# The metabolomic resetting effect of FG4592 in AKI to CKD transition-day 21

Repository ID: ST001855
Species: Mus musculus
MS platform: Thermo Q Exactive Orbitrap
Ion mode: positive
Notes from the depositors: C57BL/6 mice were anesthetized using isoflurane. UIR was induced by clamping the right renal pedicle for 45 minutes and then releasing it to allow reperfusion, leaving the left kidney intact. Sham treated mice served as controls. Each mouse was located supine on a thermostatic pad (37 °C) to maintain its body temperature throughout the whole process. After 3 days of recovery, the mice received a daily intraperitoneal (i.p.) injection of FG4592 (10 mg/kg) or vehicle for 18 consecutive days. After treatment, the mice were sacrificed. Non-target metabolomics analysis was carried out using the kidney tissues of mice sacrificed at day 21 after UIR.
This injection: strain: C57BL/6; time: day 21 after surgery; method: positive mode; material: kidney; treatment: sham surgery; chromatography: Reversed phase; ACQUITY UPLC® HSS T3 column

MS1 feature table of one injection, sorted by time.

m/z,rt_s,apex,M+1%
185.1,40,2.7e5,-
102.1,42,2.2e6,-
115.0,42,2.1e6,-
143.0,42,1.8e6,-
111.1,42,1.7e6,-
158.1,42,6.9e5,-
99.0,42,5.2e5,-
119.1,42,5.1e5,-
155.1,42,4.6e5,-
154.0,42,4.0e5,-
99.1,42,3.6e5,-
121.1,42,3.3e5,-
166.0,42,2.8e5,-
180.1,42,2.8e5,-
163.0,42,2.7e5,-
140.0,42,2.4e5,-
132.1,43,2.4e6,-
151.1,43,1.6e6,-
126.1,43,1.3e6,17
136.1,43,1.3e6,-
146.1,43,9.4e5,-
142.1,43,5.5e5,-
169.1,43,5.1e5,-
152.1,43,5.1e5,-
237.2,43,4.7e5,28
200.2,43,2.7e5,-
205.1,44,3.0e6,-
101.1,44,2.1e6,-
137.0,44,1.9e6,12
130.1,44,1.4e6,-
167.1,44,6.0e5,-
107.1,44,5.0e5,-
99.0,44,4.7e5,-
167.1,44,3.3e5,-
177.1,44,2.4e5,-
128.1,46,2.7e6,-
177.0,46,1.3e6,-
154.1,46,4.4e5,-
137.1,46,3.7e5,-
113.1,46,3.3e5,-
117.1,46,2.3e5,-
118.1,47,4.3e6,12
199.2,47,2.0e6,-
107.1,47,4.4e5,-
155.1,47,3.5e5,-
204.1,47,2.7e5,-
195.1,47,2.6e5,-
111.1,49,1.6e6,-
166.1,49,9.8e5,-
391.3,49,8.9e5,-
194.1,49,8.1e5,15
160.1,49,7.6e5,-
180.1,49,4.9e5,-
99.1,49,4.3e5,-
135.1,49,2.9e5,-
143.1,49,2.6e5,-
100.1,49,2.5e5,-
167.1,49,2.5e5,-
205.1,50,3.0e6,-
171.1,50,2.5e6,-
143.0,50,1.8e6,-
115.0,50,1.4e6,-
151.1,50,1.2e6,-
158.1,50,6.7e5,-
140.1,50,5.7e5,-
167.1,50,5.5e5,-
152.1,50,4.2e5,-
160.0,52,1.3e6,-
136.0,52,5.6e5,-
137.1,52,2.5e5,-
237.2,53,4.9e5,-
99.0,53,4.6e5,-
99.1,53,4.2e5,-
137.1,53,4.0e5,-
152.1,53,3.7e5,-
168.1,53,2.9e5,-
139.1,53,2.5e5,-
115.1,53,2.5e5,-
143.0,55,1.6e6,-
153.1,55,4.4e5,-
187.1,55,2.7e5,-
221.1,56,3.8e5,-
217.2,56,3.7e5,-
174.1,56,2.4e5,-
145.0,57,4.4e6,-
205.1,57,3.2e6,13
301.1,57,8.4e5,-
166.1,57,7.9e5,17
158.1,57,6.4e5,-
135.9,57,2.8e5,-
324.2,59,5.2e6,-
132.1,59,2.4e6,-
160.0,59,1.4e6,-
123.1,59,1.1e6,-
137.1,59,4.1e5,-
163.0,59,3.4e5,-
122.1,59,3.0e5,-
121.1,59,2.7e5,-
127.1,59,2.5e5,-
436.3,59,2.5e5,-
